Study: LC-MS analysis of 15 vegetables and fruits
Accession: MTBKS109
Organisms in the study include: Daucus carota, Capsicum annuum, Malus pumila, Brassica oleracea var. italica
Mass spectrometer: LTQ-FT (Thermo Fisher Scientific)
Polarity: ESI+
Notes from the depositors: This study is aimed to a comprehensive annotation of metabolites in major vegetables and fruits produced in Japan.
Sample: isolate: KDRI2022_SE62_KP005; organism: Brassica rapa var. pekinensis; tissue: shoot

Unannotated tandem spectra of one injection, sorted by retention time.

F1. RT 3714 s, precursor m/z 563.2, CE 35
233.0 2
255.0 1
315.2 1
399.1 2
405.2 2
410.2 2
433.1 2
449.2 3
458.8 2
472.4 1
475.2 1
477.2 3
490.3 1
513.1 2
517.5 3
518.5 3
519.3 100
522.5 2
533.2 4
541.6 1
544.5 5
545.2 6
547.2 2
555.1 2

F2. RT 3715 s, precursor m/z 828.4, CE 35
233.3 17
257.2 35
324.7 100
326.4 54
470.1 81
547.6 28
550.1 50
632.1 63
692.4 24
731.5 43
753.2 32
771.4 57
785.4 30
810.6 59
811.4 15

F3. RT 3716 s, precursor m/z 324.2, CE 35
212.0 3
268.1 100

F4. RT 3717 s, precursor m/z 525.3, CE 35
170.0 5
192.8 6
203.3 6
251.3 13
259.1 11
277.3 15
278.1 15
279.1 31
300.0 11
311.3 7
314.3 9
330.0 5
342.8 6
369.7 7
381.4 7
385.3 18
395.3 8
413.2 10
433.9 7
437.2 18
438.2 10
445.2 5
447.3 100
451.1 7
453.2 16
463.5 7
465.1 18
467.5 7
482.5 9
484.6 23
486.1 5
489.3 11
491.2 57
493.2 5
509.0 74
510.2 17

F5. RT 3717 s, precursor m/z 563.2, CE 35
225.2 1
226.9 2
255.2 2
264.9 2
276.1 1
280.2 2
285.1 1
305.1 1
306.6 1
310.1 1
331.1 1
353.5 1
377.3 2
400.6 3
407.0 1
411.0 1
417.2 2
422.2 2
477.4 7
492.0 2
507.5 2
516.9 3
519.3 100
543.1 3
545.2 8
546.3 1
553.3 6
554.6 1

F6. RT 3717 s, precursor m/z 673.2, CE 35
229.9 12
259.3 7
260.1 5
288.9 4
297.1 4
347.6 17
387.3 10
413.3 10
419.2 10
427.4 6
443.1 5
445.1 5
456.5 6
477.9 6
504.4 7
506.1 8
506.9 7
511.3 9
536.4 11
550.3 19
557.9 8
569.1 14
587.4 9
592.4 7
595.3 19
597.1 7
599.2 5
610.3 7
628.9 48
629.6 4
631.3 7
640.9 4
652.9 13
654.2 33
655.2 100
671.2 7

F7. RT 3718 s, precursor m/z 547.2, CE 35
299.2 2
443.4 2
461.4 7
503.3 100
528.6 6

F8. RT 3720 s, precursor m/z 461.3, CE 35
183.0 22
184.3 10
193.1 5
197.3 5
200.2 8
219.9 6
240.9 21
259.0 6
261.2 6
269.1 6
274.0 7
289.0 6
291.2 11
301.0 7
305.4 8
313.0 8
317.1 17
320.7 7
329.3 5
331.3 6
332.2 5
335.2 22
351.4 7
363.3 16
367.4 9
373.0 8
374.3 8
384.4 6
398.3 5
401.0 6
415.6 16
420.3 6
425.2 14
440.9 4
443.2 100
451.5 9

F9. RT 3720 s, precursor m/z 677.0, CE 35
241.1 7
271.3 6
274.4 4
396.6 9
424.5 23
428.0 25
474.6 11
483.0 8
487.2 9
495.6 8
504.7 25
511.4 38
519.3 20
535.6 11
540.1 23
543.1 19
547.4 10
560.5 53
565.1 26
578.7 11
579.3 10
596.7 39
598.5 6
599.9 36
605.3 28
614.0 11
618.4 7
630.1 5
637.0 15
638.8 8
641.0 13
644.3 14
645.2 26
648.9 13
658.0 100
659.4 21

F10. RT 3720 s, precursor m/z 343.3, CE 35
224.9 1
307.0 3
325.2 100

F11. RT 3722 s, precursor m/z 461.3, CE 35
163.1 3
167.1 1
183.1 4
197.0 3
224.1 3
269.3 2
271.1 3
284.1 1
294.2 2
299.2 2
304.2 1
311.2 1
320.9 2
322.1 3
333.1 1
335.3 21
345.4 2
368.4 2
375.0 3
376.4 3
381.1 1
403.0 2
415.5 3
418.6 7
425.2 8
426.4 10
429.2 2
433.9 3
434.6 2
443.1 100
443.9 3
446.3 2
451.7 4

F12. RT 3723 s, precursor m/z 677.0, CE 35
246.6 13
300.4 28
323.3 21
355.1 11
372.2 18
384.4 80
390.3 33
416.2 15
459.3 46
461.4 36
485.5 28
493.4 67
504.1 31
511.3 18
517.4 39
531.3 25
553.1 18
561.4 35
567.5 38
578.6 65
579.3 46
587.5 19
601.9 15
616.3 38
619.5 38
626.1 15
632.4 61
633.4 31
635.7 97
639.9 53
641.0 13
644.3 76
648.1 100
658.0 11
658.7 17

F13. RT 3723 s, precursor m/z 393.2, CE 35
150.0 2
155.0 7
239.4 1
253.1 1
262.0 4
335.1 2
347.1 100
375.2 71

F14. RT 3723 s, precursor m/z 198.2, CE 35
66.9 20
68.9 49
69.9 8
70.9 14
71.9 20
78.8 23
80.9 47
82.9 100
84.9 5
85.9 24
92.9 39
95.0 44
96.9 100
99.9 31
106.9 50
109.0 18
110.0 6
110.8 32
113.9 31
121.0 62
122.9 10
125.0 20
128.0 34
133.8 7
135.0 22
138.0 12
139.0 8
142.1 11
152.0 14
154.0 6
156.0 13
156.9 8
163.1 13
170.0 13
180.0 45
181.1 7

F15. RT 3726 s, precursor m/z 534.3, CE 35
245.2 1
291.3 1
307.2 1
341.1 3
433.5 2
443.2 1
446.2 1
471.5 1
488.1 2
496.1 1
498.3 3
516.3 100
524.7 4
525.3 3

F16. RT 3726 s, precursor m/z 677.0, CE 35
195.1 6
202.9 12
221.1 11
335.5 6
395.2 11
401.1 7
417.2 10
482.6 20
486.3 8
493.2 21
518.8 11
526.8 7
543.4 9
576.3 8
578.3 27
588.0 15
589.3 8
598.2 16
604.0 8
605.6 13
614.1 18
615.4 17
616.3 15
617.4 27
619.9 23
623.4 15
630.9 38
632.2 15
633.1 20
640.8 100
641.5 6
645.1 23
658.1 46
659.0 13
660.4 10
677.0 10

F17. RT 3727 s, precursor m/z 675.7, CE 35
227.4 11
270.0 9
383.2 15
384.9 9
398.4 6
409.2 9
412.4 13
446.6 7
467.4 8
468.3 6
498.0 6
514.3 11
535.3 10
551.2 21
554.5 8
555.3 9
577.2 29
601.0 50
609.4 18
611.4 8
616.3 8
630.9 23
632.2 31
634.2 24
639.3 28
641.2 9
643.2 96
644.7 26
657.1 100
658.3 5
659.4 37

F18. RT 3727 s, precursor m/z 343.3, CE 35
247.2 1
301.2 1
307.2 4
325.2 100
334.1 1

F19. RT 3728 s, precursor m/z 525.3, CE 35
201.1 6
203.2 9
214.0 19
216.1 12
223.1 15
225.1 6
241.3 17
245.0 13
259.3 13
261.1 29
277.1 100
294.7 7
307.1 25
309.3 14
311.0 14
337.1 8
339.1 13
352.2 9
353.3 6
384.8 22
386.4 8
393.3 5
398.1 6
399.1 7
426.1 10
437.4 21
445.1 87
463.3 16
467.3 8
481.6 15
483.6 30
484.8 20
489.0 73
495.6 11
506.5 18
507.2 61

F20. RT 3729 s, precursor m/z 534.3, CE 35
168.9 2
178.2 1
362.5 1
375.4 1
446.2 1
486.7 1
498.3 5
507.2 1
516.3 100
517.7 2

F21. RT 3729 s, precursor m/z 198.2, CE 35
66.9 17
68.9 46
69.9 5
70.8 14
72.0 15
78.8 17
80.9 47
82.0 7
82.9 90
84.9 5
86.0 18
90.9 6
93.0 37
94.9 41
96.8 100
99.9 34
107.0 58
109.0 9
110.0 7
111.0 41
114.0 29
120.4 7
121.0 52
123.0 8
125.0 19
128.1 30
134.9 16
138.0 8
139.0 11
142.1 7
152.0 17
156.0 19
163.1 13
168.0 5
170.0 12
180.1 36

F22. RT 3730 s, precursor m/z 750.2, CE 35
280.7 29
347.2 32
368.9 32
399.3 21
419.4 80
436.3 29
452.1 92
458.1 54
459.6 36
494.0 39
500.4 25
525.7 32
537.5 26
539.4 34
562.1 65
573.2 68
577.5 27
617.2 19
631.9 16
634.0 44
652.4 26
660.9 34
688.2 62
694.1 71
703.9 98
705.7 34
711.8 26
715.1 58
717.0 33
720.0 53
729.4 53
731.3 27
732.4 100

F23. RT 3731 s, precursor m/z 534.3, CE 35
179.1 1
183.9 3
241.3 1
249.2 2
258.9 1
369.0 2
410.2 1
422.1 1
466.1 3
479.0 1
489.6 2
493.1 1
498.7 5
503.6 1
516.3 100
518.0 5

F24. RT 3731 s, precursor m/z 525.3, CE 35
177.2 6
199.0 6
206.1 6
261.0 5
277.1 46
283.2 7
287.1 10
330.8 6
351.2 9
362.1 7
363.5 5
373.0 8
390.4 6
391.5 6
393.5 11
395.1 7
411.2 13
417.2 11
424.4 8
426.9 9
427.6 9
437.0 5
444.5 8
445.3 49
463.3 18
465.4 23
467.4 7
468.9 10
480.8 6
481.4 9
483.3 10
489.2 20
495.2 12
507.0 100
510.3 13
511.0 10

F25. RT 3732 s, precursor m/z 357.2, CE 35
119.0 1
137.0 1
149.0 1
175.0 1
195.0 1
213.3 1
229.2 2
243.1 3
245.1 6
285.2 1
297.4 1
315.8 3
321.3 11
336.5 1
339.2 100

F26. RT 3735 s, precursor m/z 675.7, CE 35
207.0 10
218.2 12
303.3 11
326.2 8
333.2 10
361.1 4
463.2 11
482.8 13
497.0 23
502.7 14
507.4 21
513.4 14
527.1 10
528.4 5
559.3 5
560.5 6
561.5 9
585.2 5
588.6 6
599.3 6
605.0 12
614.5 7
618.3 3
630.0 9
631.0 10
632.2 11
639.2 25
640.0 22
643.2 19
654.8 11
657.2 100
658.5 23

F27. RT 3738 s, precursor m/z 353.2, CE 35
109.0 1
130.8 1
145.0 2
171.0 4
173.0 4
177.0 2
181.1 1
188.7 2
195.0 2
207.1 1
217.5 2
223.0 3
225.2 2
235.1 12
237.0 2
251.2 2
253.0 8
262.3 1
265.2 2
272.1 1
277.1 5
279.0 2
283.2 5
293.2 2
295.3 6
299.3 2
303.9 2
309.1 2
311.8 5
317.3 4
325.2 2
329.9 2
331.2 3
334.5 10
335.3 100
336.1 2

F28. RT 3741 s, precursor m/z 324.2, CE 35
212.1 4
268.1 100
306.0 2

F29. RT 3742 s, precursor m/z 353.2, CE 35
157.1 2
181.0 2
182.9 3
189.1 2
195.3 2
205.0 3
207.1 2
209.2 4
215.1 2
223.1 3
225.2 2
235.1 16
238.2 2
239.2 7
241.3 4
251.0 2
253.1 5
259.2 2
261.3 3
263.1 2
264.2 1
265.1 5
267.0 2
279.4 2
283.2 2
293.3 4
294.9 9
309.1 3
311.5 7
312.3 5
317.2 9
323.4 2
325.4 4
334.3 5
335.3 100
336.4 1

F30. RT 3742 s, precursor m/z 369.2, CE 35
150.7 1
171.1 3
180.8 1
197.2 3
207.2 3
220.9 2
223.1 9
227.1 1
229.3 3
239.0 3
241.1 1
251.1 18
253.2 2
267.1 2
269.0 6
270.1 4
271.2 2
281.2 1
283.3 3
290.5 2
291.3 1
295.2 2
310.9 5
313.2 1
323.0 3
325.3 1
327.0 12
328.2 3
333.1 32
335.1 4
337.1 2
339.1 1
351.2 100
352.2 3
360.6 3
369.5 2
